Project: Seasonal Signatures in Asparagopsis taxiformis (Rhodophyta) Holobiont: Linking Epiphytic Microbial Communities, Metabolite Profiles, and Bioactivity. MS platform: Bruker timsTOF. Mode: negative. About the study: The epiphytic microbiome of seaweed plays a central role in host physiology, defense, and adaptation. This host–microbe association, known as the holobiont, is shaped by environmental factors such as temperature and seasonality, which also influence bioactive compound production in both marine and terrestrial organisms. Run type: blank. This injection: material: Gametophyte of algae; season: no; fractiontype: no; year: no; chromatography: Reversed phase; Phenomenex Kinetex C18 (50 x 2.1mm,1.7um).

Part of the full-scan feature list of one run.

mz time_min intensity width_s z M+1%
487.204 9.96 2.0e3 38 - -
407.265 10.00 6.7e4 61 1 30
134.973 10.00 3.0e3 56 - -
239.202 10.02 4.6e3 8 - -
443.142 10.04 1.8e3 29 - -
327.180 10.04 1.6e3 31 - -
369.281 10.06 3.8e3 53 - -
205.160 10.09 1.1e5 7 1 16
445.239 10.11 1.4e4 53 - -
495.367 10.11 1.6e3 34 - -
295.265 10.14 7.4e4 10 1 22
227.202 10.14 3.9e4 8 1 16
410.267 10.14 1.8e3 46 - -
444.244 10.16 9.4e3 53 - -
672.293 10.16 4.5e3 27 1 34
281.249 10.16 4.0e3 63 - -
172.843 10.16 1.8e3 75 - -
446.242 10.18 4.4e3 52 - -
469.288 10.18 1.8e3 45 - -
658.277 10.23 3.3e3 23 - -
357.319 10.23 1.8e3 37 - -
443.242 10.25 3.2e4 53 - -
307.196 10.25 3.5e3 33 - -
454.273 10.25 2.4e3 43 - -
253.218 10.29 8.9e4 7 1 18
343.268 10.29 2.1e3 53 - -
611.329 10.31 1.6e3 36 - -
236.106 10.31 1.6e3 31 - -
305.198 10.33 3.8e4 33 1 25
474.387 10.33 1.5e4 42 - -
339.327 10.33 4.6e3 18 1 25
182.989 10.33 3.2e3 148 - -
765.481 10.33 1.7e3 5 - -
690.283 10.33 1.7e3 43 - -
351.203 10.33 1.6e3 23 - -
331.289 10.36 5.7e3 46 - -
467.230 10.36 3.7e3 60 1 39
353.306 10.38 1.3e4 8 1 23
112.986 10.38 1.2e4 46 - -
617.482 10.38 7.8e3 31 1 55
435.297 10.38 1.8e3 34 - -
835.557 10.38 1.5e3 20 - -
533.406 10.40 1.8e4 40 - -
453.270 10.40 6.9e3 47 - -
701.594 10.40 6.4e3 39 1 58
641.573 10.40 5.8e3 48 1 51
535.407 10.40 3.0e3 39 - -
719.318 10.40 2.6e3 38 - -
469.235 10.40 1.5e3 27 - -
389.309 10.42 8.1e4 42 1 28
241.217 10.42 5.3e4 8 1 16
375.294 10.42 2.3e4 33 1 27
533.352 10.42 8.7e3 43 - -
441.263 10.42 4.3e3 38 - -
653.459 10.42 3.2e3 36 - -
216.833 10.42 2.4e3 41 - -
579.358 10.42 2.2e3 25 - -
593.374 10.42 2.0e3 32 - -
419.151 10.42 2.0e3 59 - -
367.358 10.42 1.7e3 26 - -
417.341 10.42 1.6e3 31 - -
221.155 10.42 1.5e3 39 - -
476.386 10.42 1.5e3 25 - -
329.288 10.44 1.1e5 48 1 26
473.385 10.44 4.0e4 40 - -
381.374 10.44 2.1e4 30 1 29
239.078 10.44 1.1e4 61 - -
677.549 10.44 7.6e3 45 1 54
587.339 10.44 6.5e3 38 - -
680.550 10.44 2.0e3 43 - -
221.067 10.44 1.8e3 57 - -
619.483 10.44 1.7e3 29 - -
299.044 10.44 1.5e3 41 - -
126.905 10.46 5.4e4 76 - -
509.362 10.46 3.0e4 40 1 36
519.391 10.46 2.7e4 27 1 42
449.294 10.46 9.6e3 31 1 38
687.578 10.46 6.3e3 26 1 51
551.362 10.46 2.4e3 45 - -
704.298 10.46 2.2e3 33 - -
716.598 10.46 1.7e3 38 - -
655.457 10.46 1.6e3 26 - -
283.264 10.48 5.5e5 8 1 19
613.559 10.48 1.1e4 9 1 45
312.291 10.48 5.7e3 37 - -
405.286 10.48 4.4e3 46 1 34
323.257 10.48 3.1e3 8 - -
351.252 10.48 2.9e3 8 - -
341.223 10.48 2.7e3 8 - -
447.237 10.48 2.4e3 52 - -
703.595 10.48 1.8e3 30 - -
279.233 10.50 1.1e4 11 1 19
534.409 10.50 7.5e3 40 - -
475.386 10.50 4.8e3 42 - -
365.266 10.50 4.1e3 14 - -
534.354 10.50 3.5e3 50 - -
589.337 10.50 3.5e3 34 1 44
588.342 10.50 3.2e3 31 - -
529.463 10.50 1.9e3 35 - -
377.295 10.50 1.9e3 27 - -
785.669 10.50 1.6e3 24 - -
718.315 10.52 7.4e3 44 - -
679.548 10.52 4.2e3 41 - -
654.461 10.52 1.5e3 32 - -
351.290 10.54 5.5e3 8 - -
268.236 10.54 2.0e3 10 - -
535.353 10.56 1.8e3 51 - -
686.308 10.58 1.2e4 19 1 32
267.233 10.59 1.2e4 10 - -
240.079 10.59 2.1e3 50 - -
700.324 10.61 1.1e4 24 1 36
172.958 10.61 3.3e3 54 - -
640.303 10.61 1.5e3 18 - -
676.279 10.65 2.4e3 22 - -
496.282 10.65 1.6e3 10 - -
387.247 10.65 1.6e3 40 - -
236.916 10.66 4.2e3 14 - -
476.275 10.66 1.7e3 16 - -
516.288 10.68 3.2e3 21 - -
525.211 10.68 3.0e3 12 - -
411.257 10.68 2.1e3 39 - -
154.947 10.70 3.4e3 58 - -
238.912 10.70 1.7e3 14 - -
527.206 10.70 1.7e3 14 - -
471.224 10.71 2.1e3 11 - -
261.060 10.71 1.6e3 13 - -
134.895 10.77 3.2e3 42 - -
255.233 10.80 7.6e4 8 1 19
429.214 10.82 2.0e3 21 - -
246.898 10.86 3.9e3 22 - -
180.926 10.86 1.8e3 25 - -
248.895 10.86 1.7e3 14 - -
118.952 10.88 3.6e3 31 - -
286.891 10.88 3.3e3 24 - -
288.888 10.88 1.5e3 29 - -
352.863 10.93 4.0e3 37 - -
392.857 10.93 3.3e3 24 - -
475.179 10.93 1.9e3 10 - -
354.860 10.98 1.6e3 14 - -
117.929 11.00 5.4e3 64 - -
281.249 11.00 5.2e3 15 - -
114.935 11.04 3.3e3 41 - -
244.875 11.04 2.2e3 46 - -
930.689 11.04 1.9e3 30 - -
626.787 11.04 1.5e3 24 - -
824.725 11.06 5.0e3 31 - -
718.761 11.06 4.3e3 28 - -
587.799 11.06 2.7e3 25 - -
628.771 11.06 2.5e3 39 - -
576.804 11.06 2.0e3 35 - -
195.906 11.06 2.0e3 66 - -
840.699 11.06 2.0e3 30 - -
184.968 11.06 1.8e3 49 - -
474.848 11.06 1.8e3 45 - -
715.756 11.06 1.5e3 21 - -
408.856 11.08 5.1e3 34 - -
579.812 11.08 4.4e3 29 1 52
522.807 11.08 3.5e3 38 - -
246.943 11.08 2.8e3 57 - -
685.776 11.08 2.1e3 27 - -
506.832 11.10 1.0e4 39 - -
546.825 11.10 4.7e3 34 - -
416.899 11.10 3.0e3 44 - -
160.950 11.10 2.5e3 52 - -
693.763 11.10 1.7e3 23 - -
738.757 11.10 1.7e3 18 - -
612.797 11.12 1.1e4 31 1 11
416.842 11.12 6.0e3 46 - -
456.835 11.12 5.1e3 36 - -
375.870 11.12 3.8e3 37 - -
559.815 11.12 3.2e3 29 - -
665.780 11.12 3.0e3 30 - -
640.781 11.12 2.8e3 28 1 49
562.800 11.12 2.4e3 43 - -
540.818 11.12 2.1e3 60 - -
734.735 11.12 2.0e3 26 - -
118.927 11.12 1.6e3 26 - -
400.868 11.14 4.0e4 42 1 9
334.896 11.14 3.2e4 48 - -
294.904 11.14 2.5e4 47 - -
440.860 11.14 1.5e4 39 - -
620.785 11.14 2.7e3 33 - -
373.885 11.14 2.3e3 43 - -
673.766 11.14 2.1e3 34 - -
470.839 11.14 2.0e3 145 - -
401.370 11.14 1.6e3 21 - -
567.802 11.16 1.6e3 28 - -
312.914 11.17 1.3e4 47 - -
347.887 11.17 1.1e4 36 - -
632.794 11.17 3.6e3 26 - -
670.759 11.17 1.6e3 13 - -
144.976 11.19 1.8e4 63 - -
482.871 11.21 1.9e3 37 - -
367.883 11.22 1.0e4 34 - -
355.874 11.22 3.0e3 29 - -
662.769 11.22 1.9e3 36 - -
176.895 11.22 1.5e3 35 - -
194.906 11.24 1.3e4 93 - -
726.748 11.26 1.6e3 26 - -
384.876 11.28 4.1e3 40 - -
368.884 11.28 2.0e3 56 - -
478.830 11.28 1.7e3 27 - -
629.786 11.28 1.5e3 32 - -
417.860 11.29 4.1e3 47 - -
428.853 11.29 1.7e3 31 - -
335.900 11.29 1.6e3 34 - -
556.802 11.31 2.3e3 55 - -
564.793 11.31 1.8e3 52 - -
372.864 11.31 1.6e3 42 - -
402.871 11.31 1.5e3 19 - -
523.821 11.33 2.0e3 46 - -
503.824 11.36 1.5e3 35 - -
142.996 11.38 1.9e3 126 - -
425.847 11.41 2.5e3 49 - -
609.790 11.41 1.9e3 37 - -
381.870 11.43 2.1e3 149 - -
166.957 11.46 2.4e3 69 - -
426.842 11.48 1.5e3 15 - -
436.841 11.53 1.9e3 77 - -
176.895 11.58 1.6e3 8 - -
370.873 11.60 2.3e3 86 - -
264.909 11.65 1.8e3 78 - -
272.884 11.72 1.9e3 71 - -
224.916 11.79 1.7e3 48 - -
217.003 12.01 3.0e3 92 - -
154.948 12.01 1.8e3 46 - -
414.850 12.31 1.6e3 35 - -
467.832 12.46 1.6e3 31 - -
361.868 12.60 2.0e3 85 - -
143.916 12.68 1.5e3 39 - -
246.930 12.70 1.6e3 77 - -
341.869 12.72 1.6e3 16 - -
344.878 12.73 3.5e3 77 - -
156.943 12.73 2.0e3 104 - -
144.965 12.75 2.1e3 80 - -
308.885 12.75 1.8e3 22 - -
410.825 12.75 1.7e3 67 - -
262.908 12.77 2.2e3 109 - -
239.078 12.82 1.1e4 17 1 18
261.060 12.82 2.8e3 15 - -
221.067 12.82 2.3e3 17 - -
372.862 12.82 2.3e3 93 - -
450.821 12.82 1.8e3 76 - -
301.052 12.84 1.6e3 9 - -
293.176 12.88 4.9e4 7 1 19
221.155 12.88 8.5e3 7 - -
236.106 12.90 1.4e4 7 1 13
220.147 12.90 8.7e3 7 - -
315.158 12.90 3.2e3 9 - -
606.780 12.97 1.7e3 45 - -
364.875 13.01 3.5e3 76 - -
311.893 13.01 3.1e3 66 - -
291.896 13.02 3.4e3 78 - -
425.845 13.02 2.2e3 83 - -
523.821 13.07 1.6e3 35 - -
384.876 13.07 1.5e3 41 - -
397.860 13.09 3.0e3 83 - -
609.790 13.09 1.5e3 13 - -
450.841 13.11 2.8e3 71 - -
114.934 13.14 2.1e3 80 - -
375.870 13.16 1.9e3 70 - -
355.874 13.19 1.5e3 20 - -
209.155 13.21 2.1e3 6 - -
556.802 13.21 1.6e3 109 - -
244.875 13.23 1.9e3 91 - -
235.122 13.28 1.7e4 7 - -
221.155 13.28 1.0e4 8 - -
292.192 13.28 8.0e3 8 - -
277.184 13.30 9.4e3 9 1 24
206.155 13.32 2.6e3 4 - -
265.148 13.35 4.0e3 5 - -
182.989 13.35 2.6e3 101 - -
297.153 13.35 2.1e3 5 - -
291.200 13.41 8.2e3 9 - -
311.169 13.46 5.8e3 7 - -
286.891 13.49 2.9e3 51 - -
305.216 13.51 4.9e3 9 - -
329.289 13.56 1.6e4 31 1 25
389.310 13.56 5.3e3 29 - -
325.185 13.58 4.7e3 7 - -
246.899 13.58 3.0e3 50 - -
283.264 13.59 1.6e3 30 - -
407.266 13.63 6.8e3 28 1 31
305.198 13.63 3.5e3 31 - -
365.164 13.63 1.8e3 32 - -
274.182 13.64 3.1e3 7 - -
390.312 13.64 1.6e3 21 - -
319.231 13.64 1.6e3 5 - -
180.926 13.64 1.5e3 29 - -
118.952 13.68 2.6e3 77 - -
269.249 13.68 1.7e3 23 - -
116.973 13.70 1.5e3 29 - -
368.884 13.73 1.6e3 67 - -
199.171 13.75 2.1e3 7 - -
339.201 13.78 3.4e3 8 - -
134.973 13.80 2.0e3 88 - -
392.857 13.83 2.3e3 93 - -
310.878 13.88 5.0e3 141 - -
522.807 13.90 3.0e3 71 - -
122.968 13.92 1.1e4 146 - -
156.944 13.92 1.7e3 19 - -
184.968 13.94 1.9e3 137 - -
401.871 13.95 3.0e3 43 - -
540.815 13.95 2.0e3 138 - -
640.781 13.95 1.8e3 41 - -
546.826 13.97 3.7e3 48 - -
440.861 14.00 1.2e4 59 - -
506.833 14.00 7.0e3 57 - -
562.801 14.00 2.2e3 73 - -
620.785 14.00 1.8e3 35 - -
617.777 14.00 1.5e3 33 - -
456.835 14.02 4.8e3 66 - -
559.816 14.04 1.9e3 41 - -
482.872 14.06 1.6e3 45 - -
140.978 14.07 5.4e3 138 - -
718.761 14.07 2.0e3 47 - -
400.869 14.11 3.1e4 62 - -
612.797 14.11 6.5e3 51 - -
628.771 14.11 2.2e3 66 - -
579.812 14.11 2.1e3 46 - -
564.794 14.11 1.9e3 62 - -
629.786 14.11 1.8e3 41 - -
347.887 14.12 7.7e3 46 - -
408.856 14.12 3.6e3 44 - -
824.725 14.12 2.7e3 44 - -
373.885 14.12 1.8e3 45 - -
632.794 14.12 1.7e3 33 - -
405.848 14.12 1.5e3 55 - -
367.883 14.14 7.1e3 43 - -
416.842 14.14 6.3e3 125 - -
355.874 14.14 2.8e3 49 - -
375.870 14.14 2.8e3 57 - -
662.770 14.16 1.9e3 45 - -
531.809 14.16 1.6e3 45 - -
417.858 14.18 4.4e3 54 - -
450.841 14.18 3.7e3 50 - -
384.877 14.18 2.8e3 49 - -
576.803 14.18 2.3e3 54 - -
609.790 14.18 2.1e3 44 - -
166.958 14.19 2.7e3 144 - -
372.863 14.19 2.1e3 67 - -
670.758 14.19 1.6e3 34 - -
637.774 14.19 1.5e3 23 - -
665.779 14.21 2.0e3 25 - -
606.781 14.21 2.0e3 57 - -
587.799 14.21 1.7e3 37 - -
246.943 14.23 2.4e3 156 - -
160.950 14.24 2.1e3 48 - -
503.825 14.26 2.3e3 48 - -
556.805 14.30 3.0e3 50 - -
478.828 14.30 1.7e3 41 - -
470.840 14.35 2.7e3 50 - -
523.821 14.35 2.5e3 57 - -
584.791 14.38 1.6e3 45 - -
467.834 14.47 1.7e3 58 - -
520.816 14.52 1.8e3 46 - -
528.804 14.54 1.5e3 58 - -
436.841 14.59 2.1e3 68 - -
262.908 14.60 1.7e3 36 - -
